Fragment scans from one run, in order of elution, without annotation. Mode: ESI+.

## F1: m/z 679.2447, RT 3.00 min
mass_to_charge = [622.0450,612.3616,588.7250,551.9669,537.0398,531.6173,495.2050,475.0153,468.7814,437.0915,390.3971,366.1431,365.3480,365.1327,338.1036,337.1065,325.9969,255.9913,245.0378,235.1107,197.1290,195.0802]
abundance = [44,34,32,34,41,40,33,38,33,41,34,137,41,1000,66,484,32,33,40,32,30,32]

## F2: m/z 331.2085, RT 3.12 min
mass_to_charge = [331.2093,329.1940,150.0632,149.0591]
abundance = [681,104,97,1000]

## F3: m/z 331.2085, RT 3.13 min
mass_to_charge = [331.2080,329.1927,323.8103,150.0638,149.0587,105.0341]
abundance = [719,94,21,29,1000,69]

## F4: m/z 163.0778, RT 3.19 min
mass_to_charge = [163.0764,153.0296,152.0260,151.0558,151.0187,145.0669,144.9948,140.0054,139.9784,137.0684,130.0200,127.0361,121.0649,107.0515,105.0348,98.9881]
abundance = [1000,67,136,108,67,89,81,92,133,72,64,56,97,94,361,83]

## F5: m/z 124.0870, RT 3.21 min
mass_to_charge = [124.0885,112.0321,108.0646,96.0478]
abundance = [1000,53,47,112]

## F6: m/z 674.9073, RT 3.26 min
mass_to_charge = [674.9039,630.9968,584.9855,563.0059,545.3187,509.3318,376.8886,366.1646,365.9334,365.1354,365.0825,361.1579,344.0359,339.1771,338.1124,337.1033,336.0952,276.0411,236.9751,215.1337,159.0925,87.0797]
abundance = [59,59,68,68,65,70,59,85,63,1000,144,63,72,89,68,274,59,59,72,68,78,59]

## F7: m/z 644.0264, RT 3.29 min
mass_to_charge = [642.2716,641.3342,617.3134,576.8038,570.8959,557.7529,537.0676,461.2048,450.4603,412.1894,407.9701,372.1692,366.1303,341.1411,329.9951,298.0781,297.0348,264.0974,210.0877,192.0654,178.9988,149.0534]
abundance = [642,547,528,717,604,528,717,528,528,510,510,547,717,604,528,566,528,510,528,547,604,1000]

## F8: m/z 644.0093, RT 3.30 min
mass_to_charge = [641.4989,641.3574,641.0026,611.7950,607.0172,566.8960,559.7654,530.0046,527.5192,514.6852,487.5396,428.9638,401.1077,378.6775,368.1919,315.1306,300.9997,282.2798,276.9919,245.1246,185.9478,159.9966]
abundance = [540,556,1000,682,571,429,651,429,492,603,556,508,524,429,460,793,556,651,476,524,429,444]

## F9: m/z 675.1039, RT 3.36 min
mass_to_charge = [668.0745,662.8334,659.2774,585.6397,558.5144,544.6926,523.0560,522.7761,503.4103,471.0441,450.9555,414.7664,367.1415,365.1363,365.0374,356.0186,337.1048,281.0851,240.9754,215.9977,163.0728,136.0757]
abundance = [82,79,70,75,72,75,70,70,96,86,70,75,84,1000,103,70,627,68,70,86,70,93]

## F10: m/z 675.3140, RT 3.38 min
mass_to_charge = [675.3140,669.4985,614.3541,598.6251,539.9675,511.1167,497.0639,403.1479,366.1365,366.0646,365.1364,365.0686,359.1180,338.1143,337.1051,299.1726,244.0722,243.1033,171.0673,136.0745,131.0510,120.0809]
abundance = [368,160,110,122,119,104,134,101,258,101,1000,104,107,190,463,125,116,119,107,131,89,181]

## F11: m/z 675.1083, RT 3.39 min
mass_to_charge = [675.1027,543.4924,507.2101,496.3748,480.2807,400.9025,366.1366,365.1350,361.1071,337.1023,303.1577,287.0663,275.0700,269.0494,237.0961,216.0163,192.1196,162.9316,159.0907,131.1171,120.0796,83.0636]
abundance = [179,91,109,109,94,115,204,1000,122,684,109,122,97,103,103,88,164,137,164,97,112,115]

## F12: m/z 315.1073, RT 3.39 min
mass_to_charge = [150.0616,149.0595,105.0339]
abundance = [124,1000,151]

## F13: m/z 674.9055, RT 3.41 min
mass_to_charge = [674.9073,669.7249,656.6050,601.1768,574.9429,574.8912,526.9795,502.0834,462.0536,408.2004,394.1945,385.0195,365.1357,343.1534,338.1324,337.1000,337.0755,307.1338,240.1486,136.0634,130.0634,119.0372]
abundance = [350,131,93,108,85,85,85,82,85,87,85,99,1000,108,87,140,160,93,82,87,149,93]

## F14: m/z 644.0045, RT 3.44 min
mass_to_charge = [644.0065,642.3695,602.0225,588.7461,566.1700,467.0172,428.9821,416.0685,391.3189,391.0936,368.4023,362.0262,337.1096,332.1214,329.1659,327.2657,317.0883,301.0219,263.0016,243.0268,193.0476,149.0612]
abundance = [1000,155,106,71,65,65,87,65,87,71,73,79,149,68,65,68,79,65,65,76,68,71]

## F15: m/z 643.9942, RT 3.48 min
mass_to_charge = [641.9885,641.3577,640.9984,622.0267,609.4586,602.0237,573.5180,567.4203,544.1046,525.4658,476.8277,467.7489,464.9903,451.9871,419.1807,399.1931,337.0974,335.1137,282.0850,211.0327,173.1310,149.0616]
abundance = [298,357,333,321,488,298,417,476,310,333,333,345,321,321,298,345,774,298,333,310,286,1000]

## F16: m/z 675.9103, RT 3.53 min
mass_to_charge = [675.9161,595.7618,571.9594,481.2386,465.0170,400.9132,378.8228,366.1335,365.1363,343.2001,343.1507,338.1039,337.1040,305.1145,221.0865,220.0200,176.1237,159.0911,149.1027,136.0801,130.0571,120.0746]
abundance = [93,56,51,57,61,52,49,211,1000,56,54,103,450,52,52,51,59,69,49,84,64,51]

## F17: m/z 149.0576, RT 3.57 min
mass_to_charge = [149.0602,132.9996,130.0874,106.0367,105.0351,104.0057,78.0444]
abundance = [1000,22,23,17,203,24,23]

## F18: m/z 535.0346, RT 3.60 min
mass_to_charge = [535.0352,533.0429,484.1352,404.9813,365.9774,350.9714,349.9720,348.9742,337.1068,320.9830,319.9897,303.9915,302.9883,301.9806,293.9600,278.9854,272.9764,201.9634,188.0744,188.0494,183.9511,131.0902]
abundance = [1000,66,34,32,67,75,47,363,60,50,92,58,565,100,59,74,41,82,161,50,96,33]

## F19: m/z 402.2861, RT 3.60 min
mass_to_charge = [402.2848,367.0032,365.2105,328.1104,309.9607,282.9223,272.9882,261.1428,230.0350,229.1944,225.1464,225.1130,219.0073,209.0272,200.1723,197.0210,192.8826,177.0171,170.8998,127.9869,99.0804,96.0921]
abundance = [1000,78,93,75,87,90,116,75,78,84,81,102,93,90,78,96,93,75,87,78,149,90]

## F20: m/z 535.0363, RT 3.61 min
mass_to_charge = [535.0330,533.0490,413.1241,407.0565,350.9679,349.9818,348.9742,337.0971,319.9735,303.9935,302.9861,301.9879,293.9601,284.8433,275.9873,250.9751,208.1438,191.9740,188.0710,179.0151,142.0687,105.0352]
abundance = [1000,48,42,58,82,64,389,87,53,80,388,147,116,44,62,49,43,52,166,40,83,41]

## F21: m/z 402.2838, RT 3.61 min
mass_to_charge = [402.2847,385.2154,383.1749,358.2204,336.0645,332.3850,325.1909,290.9388,286.0142,271.0160,243.9375,234.1020,199.1693,190.0891,181.1618,163.1484,163.0719,145.0479,134.0092,123.1186,121.0996,85.0274]
abundance = [1000,93,86,93,126,90,110,86,136,86,110,100,136,83,199,136,106,106,90,83,83,140]

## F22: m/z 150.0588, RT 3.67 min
mass_to_charge = [150.0617,139.0386,122.0167,107.0864,105.0339,104.0092]
abundance = [230,121,73,93,1000,101]

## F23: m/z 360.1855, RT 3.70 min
mass_to_charge = [343.1451,341.1331,339.2204,338.0125,311.9423,300.9555,294.9935,291.0883,290.9687,273.1722,263.9652,250.0256,244.1462,234.0586,209.1492,203.1380,198.0257,164.0754,163.0744,163.0469,122.0313,106.0342]
abundance = [72,96,90,105,87,93,81,105,72,69,105,90,75,66,72,99,99,283,1000,96,93,102]

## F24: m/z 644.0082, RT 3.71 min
mass_to_charge = [644.0143,627.2966,606.0813,590.9196,558.4133,557.3362,535.1060,451.2024,443.2646,425.9229,337.1041,332.1716,319.9758,297.1296,287.1479,263.0837,257.0648,231.0450,171.0974,164.9194,150.0646,149.0554]
abundance = [1000,80,89,99,105,83,105,93,102,89,225,117,102,105,86,77,89,105,77,83,83,105]

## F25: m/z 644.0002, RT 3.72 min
mass_to_charge = [644.0085,641.2522,640.9988,611.0598,602.0167,583.0276,524.8153,450.5254,447.1551,442.1367,365.1585,363.0422,347.9589,339.1379,315.1291,245.1112,214.9766,213.1331,205.1049,202.0822,180.9906,160.9929]
abundance = [1000,85,70,94,114,67,73,100,100,100,67,85,111,70,106,85,67,82,67,67,76,67]

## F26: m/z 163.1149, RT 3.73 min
mass_to_charge = [160.0691,155.9575,149.0638,146.0695,143.0604,141.0411,127.0913,123.0790,122.0159,116.9660,111.0464,105.0330,105.0104,98.0082]
abundance = [243,194,631,282,350,340,223,311,165,204,165,1000,301,165]

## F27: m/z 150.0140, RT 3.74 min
mass_to_charge = [109.0740,107.0846,106.0367,105.0309,91.0532]
abundance = [173,203,594,1000,188]

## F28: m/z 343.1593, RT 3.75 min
mass_to_charge = [339.0884,328.1514,325.2558,319.8819,297.6735,290.0203,288.9889,275.0302,267.0529,224.9786,211.1014,210.9541,177.0219,175.0770,164.0794,163.0754,162.0707,159.0328,147.0752,134.0123,106.0312,105.0318]
abundance = [39,51,39,41,50,41,53,80,55,44,71,35,46,51,179,1000,42,46,35,35,48,156]

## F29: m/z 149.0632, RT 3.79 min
mass_to_charge = [149.0592,125.0726,122.0107,110.0847,108.0539,106.0361,105.0334,97.9911,88.0303]
abundance = [1000,23,14,15,17,20,188,21,22]

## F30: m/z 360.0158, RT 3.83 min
mass_to_charge = [358.2597,337.1115,330.9441,325.1091,325.0550,297.0425,288.9139,261.1889,250.1300,235.1173,234.0364,209.0592,207.9333,179.1086,177.0209,164.0795,163.0757,156.9320,149.0499,147.1190,105.0335,85.1006]
abundance = [94,61,65,71,94,91,68,97,78,94,71,84,74,84,58,178,1000,78,84,149,107,61]

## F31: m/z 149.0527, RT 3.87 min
mass_to_charge = [132.0025,130.0876,122.0003,106.0214,105.0334,98.9722]
abundance = [140,120,76,128,1000,64]

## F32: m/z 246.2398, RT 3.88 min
mass_to_charge = [246.2421,237.0818,192.9653,188.0286,175.1255,165.1228,157.0820,148.9001,124.0880,104.9994]
abundance = [1000,91,73,101,95,95,79,63,161,85]

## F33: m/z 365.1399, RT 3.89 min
mass_to_charge = [365.1361,343.8936,337.2017,327.2248,327.1549,326.1097,321.0113,317.0348,313.9848,300.7966,282.0668,273.2940,270.9375,270.0023,264.1241,258.7504,254.0092,243.0935,206.9729,166.0898,155.1359,143.0972]
abundance = [1000,20,17,17,17,22,17,15,19,14,27,18,29,22,21,21,19,17,15,16,15,25]

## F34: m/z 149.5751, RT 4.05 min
mass_to_charge = [136.0551,128.0199,106.0361,105.0340,96.9895]
abundance = [159,253,259,1000,200]

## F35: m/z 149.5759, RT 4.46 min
mass_to_charge = [138.9800,134.9980,132.0002,128.0163,126.9647,122.0221,119.0169,114.0294,106.0287,105.0331,77.0374]
abundance = [89,174,71,96,85,71,107,132,85,1000,68]

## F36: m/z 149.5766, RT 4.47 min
mass_to_charge = [146.0269,131.9996,126.9750,114.9590,113.9637,106.0408,105.0342,95.0843,89.0584]
abundance = [75,80,64,47,72,86,1000,75,66]

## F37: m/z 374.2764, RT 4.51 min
mass_to_charge = [374.2753,357.2716,356.2654,355.2627,337.2521,319.2385,254.2034,245.1525,241.1939,239.1779,227.1813,227.1427,213.1649,211.1495,199.1464,185.1317,173.1311,171.1177,159.1152,157.1006,145.1005,131.0841]
abundance = [116,38,233,1000,70,28,79,59,28,90,48,33,45,33,57,75,35,26,60,45,36,29]

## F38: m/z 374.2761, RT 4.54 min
mass_to_charge = [374.2769,357.2707,356.2690,355.2638,337.2518,254.2029,247.1681,245.1546,240.1832,239.1770,228.1839,227.1747,213.1655,199.1485,195.1368,173.1308,159.1180,157.1003,149.0610,145.0986,135.1167,133.1043]
abundance = [97,57,314,1000,71,51,64,100,30,105,33,34,49,65,36,39,101,29,38,44,40,39]

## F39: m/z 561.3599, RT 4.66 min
mass_to_charge = [561.3625,559.4453,559.2790,515.0549,509.6816,483.6625,470.9951,416.1963,406.0497,398.7805,376.9265,373.0128,371.2352,312.0435,237.0431,228.0611,201.0066,173.0198,149.1321,149.0615,145.0489,135.1175]
abundance = [1000,71,71,122,68,88,102,71,85,74,68,68,68,71,68,79,85,65,99,65,68,105]

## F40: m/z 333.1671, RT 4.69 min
mass_to_charge = [333.1685,328.8569,326.9823,306.1467,286.9364,276.9567,271.2306,269.1779,253.0739,250.1820,248.2113,244.1498,236.9671,220.9653,213.0470,152.8988,151.0967,150.0627,149.0596,133.0987,105.0327]
abundance = [200,22,21,26,26,30,34,23,29,31,23,69,36,29,44,21,36,108,1000,26,68]

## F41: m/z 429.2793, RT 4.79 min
mass_to_charge = [429.2820,427.3581,427.2852,427.2191,407.0295,399.7445,397.3253,389.2484,388.2386,386.3025,380.7131,371.1638,370.8830,350.0114,312.2455,302.0526,260.9408,216.0092,202.0229,166.9258,109.0997,105.0340]
abundance = [1000,107,63,53,58,68,85,65,53,70,90,51,51,90,63,48,102,53,65,53,48,58]

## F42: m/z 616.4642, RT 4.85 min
mass_to_charge = [616.4726,599.4301,540.0074,477.9891,475.9946,455.9894,413.9765,393.9687,351.9605,331.9529,290.9287,288.9273,287.9453,285.9553,269.9374,267.9417,247.9320,246.9220,245.9388,243.9462,175.1310,117.0908]
abundance = [672,558,1000,443,660,451,485,630,408,689,511,549,396,383,558,413,579,536,987,596,451,660]

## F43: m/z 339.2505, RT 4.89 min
mass_to_charge = [339.2503,337.1043]
abundance = [1000,402]

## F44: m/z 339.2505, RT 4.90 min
mass_to_charge = [339.2506,337.1053]
abundance = [1000,624]

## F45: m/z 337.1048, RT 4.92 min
mass_to_charge = [337.1043,337.0174]
abundance = [1000,6]

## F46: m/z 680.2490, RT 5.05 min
mass_to_charge = [643.4650,571.6451,536.0354,531.0099,519.1711,500.0085,443.1440,437.1924,402.1400,367.3349,366.1407,365.1357,365.0031,355.0637,338.1105,337.1072,337.0596,279.0555,226.0308,220.1194,115.8733,80.0580]
abundance = [116,106,92,89,86,86,103,113,106,110,404,976,158,86,103,1000,89,86,123,92,96,168]

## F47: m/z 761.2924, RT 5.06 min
mass_to_charge = [759.3070,653.9646,642.8655,638.0383,584.2517,583.2538,477.1761,476.1712,475.1688,475.0992,474.1556,453.1759,313.9590,308.0226,300.1299,299.1403,297.1347,284.8417,269.1200,241.1273,212.1464,184.0744]
abundance = [124,107,117,104,153,192,104,378,1000,202,137,153,150,101,264,710,124,101,182,192,94,153]

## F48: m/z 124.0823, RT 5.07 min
mass_to_charge = [124.0851,100.0294]
abundance = [1000,44]

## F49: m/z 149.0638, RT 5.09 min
mass_to_charge = [149.0601,126.9235,106.0375,105.0346,105.0123,95.0530]
abundance = [1000,27,23,304,28,43]

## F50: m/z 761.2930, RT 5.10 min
mass_to_charge = [759.3217,696.0095,641.2529,583.3124,583.2536,476.1747,476.1226,475.1715,471.7754,457.1645,452.2513,416.0234,392.0819,337.1029,300.1438,299.1386,298.1691,297.1307,281.1537,241.1305,222.0750,210.1076]
abundance = [81,61,59,75,77,376,79,1000,61,116,67,73,61,120,167,671,55,94,67,89,61,55]

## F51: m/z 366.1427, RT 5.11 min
mass_to_charge = [366.1434,350.2922,347.0985,323.1257,317.2845,315.0157,309.2077,307.9834,306.1031,274.9677,260.9000,243.1023,243.0431,222.0692,205.1031,192.0352,163.0748,156.0699,150.8955,111.0794,101.0613,85.0288]
abundance = [1000,84,124,133,182,93,164,98,80,84,142,107,147,102,76,124,80,76,80,142,84,182]

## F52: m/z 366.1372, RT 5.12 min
mass_to_charge = [366.1375,363.8353,302.9416,288.0359,283.9915,272.8881,245.9818,237.1162,223.8773,201.1659,159.9925,159.9624,147.1203,144.1040,136.0047,122.0260,119.0846,85.0299]
abundance = [1000,58,50,52,72,55,44,58,55,47,69,66,55,107,83,80,44,201]

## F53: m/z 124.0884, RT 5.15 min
mass_to_charge = [124.0873,83.0577]
abundance = [1000,46]

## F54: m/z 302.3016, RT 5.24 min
mass_to_charge = [302.3044,298.1266,284.2891,282.2690,280.9908,278.9870,256.8762,256.2110,251.0018,245.0400,209.0779,186.0754,129.0905,126.0968,119.0854,113.0526,86.0601]
abundance = [1000,68,64,68,87,55,55,80,58,71,64,55,64,93,80,93,84]

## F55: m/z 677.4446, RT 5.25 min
mass_to_charge = [677.4438,675.5323,675.3127,577.7094,555.2490,541.0052,519.3141,481.7381,479.2197,460.0301,410.0198,367.1469,366.1398,365.1365,361.1423,338.1090,337.7446,337.1039,337.0569,323.1174,315.0846,299.1436]
abundance = [835,68,73,65,68,86,65,95,65,81,70,92,260,1000,70,130,86,695,138,65,84,68]

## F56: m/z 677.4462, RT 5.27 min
mass_to_charge = [677.4468,675.5162,674.3345,617.6647,584.0248,503.1610,500.9956,469.8882,392.3580,379.6981,366.1382,365.1340,359.7539,349.9814,338.1038,337.1055,291.1668,242.1880,192.0414,187.1403,163.1026,163.0547]
abundance = [449,54,51,56,85,49,49,54,45,58,230,1000,56,56,100,759,45,45,67,74,51,51]

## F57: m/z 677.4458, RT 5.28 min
mass_to_charge = [677.4465,675.5538,674.4808,634.8849,558.0136,499.3401,418.9377,409.0338,371.2343,370.1214,366.1385,365.1370,365.1035,338.3828,338.1049,337.1045,287.1404,238.9200,163.1022,158.9283,145.1061,136.9968]
abundance = [121,44,55,45,42,39,53,61,39,47,271,1000,111,44,99,499,52,53,45,45,52,39]

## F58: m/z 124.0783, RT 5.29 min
mass_to_charge = [113.9547,107.0600,84.9603,82.0666]
abundance = [680,840,720,1000]

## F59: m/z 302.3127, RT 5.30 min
mass_to_charge = [284.2838,280.9704,264.2784,258.0454,256.8827,249.0561,245.0128,243.1376,237.0392,235.0154,234.1199,192.9358,189.1246,174.0048,165.0239,135.0499]
abundance = [750,750,450,550,575,725,400,650,475,625,1000,450,475,1000,400,425]

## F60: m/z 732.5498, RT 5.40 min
mass_to_charge = [732.5520,724.3403,715.5391,677.1167,646.0073,596.2331,543.9878,524.3995,517.9272,468.9941,461.3049,419.2518,415.2113,367.9245,360.9091,210.9061,184.0718,176.1372,175.1338,167.1529,160.0096,117.0907]
abundance = [1000,148,352,148,165,137,137,132,148,187,236,203,148,137,137,132,264,126,428,137,143,330]

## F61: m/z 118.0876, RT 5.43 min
mass_to_charge = [118.0864,100.1135]
abundance = [1000,44]

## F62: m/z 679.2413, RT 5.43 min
mass_to_charge = [637.2927,622.0443,585.8241,532.9893,519.1658,479.0902,387.8495,371.2253,366.1429,366.1022,365.1349,339.8842,338.1516,338.1054,337.1050,336.3939,248.1391,213.0988,206.0776,184.0713,162.1132,144.0985]
abundance = [42,51,43,47,42,56,42,47,279,43,1000,51,48,112,472,42,40,43,48,64,43,51]

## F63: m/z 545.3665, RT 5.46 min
mass_to_charge = [545.3670,529.2942,509.3830,507.4838,485.2464,457.1183,443.8365,428.1065,398.9821,387.1086,365.2359,348.6811,337.1040,313.8696,230.0863,221.9908,209.1116,188.9553,183.1108,135.1077,120.1038,84.0724]
abundance = [1000,73,67,67,172,86,77,70,77,93,70,109,252,77,64,64,102,96,105,96,77,80]

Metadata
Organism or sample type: Homo sapiens
Instrument: impact
Study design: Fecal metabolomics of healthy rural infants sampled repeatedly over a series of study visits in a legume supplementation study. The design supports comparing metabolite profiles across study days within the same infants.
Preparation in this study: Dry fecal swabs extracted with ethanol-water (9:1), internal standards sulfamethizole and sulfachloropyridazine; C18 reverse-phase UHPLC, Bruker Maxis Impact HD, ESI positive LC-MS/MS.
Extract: ethanol-water (9:1)
Material: feces
Time: day 0
Method: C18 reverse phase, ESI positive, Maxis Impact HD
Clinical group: healthy
Project: Malawi Legume Study
Keywords: Stool, metabolomics
MassIVE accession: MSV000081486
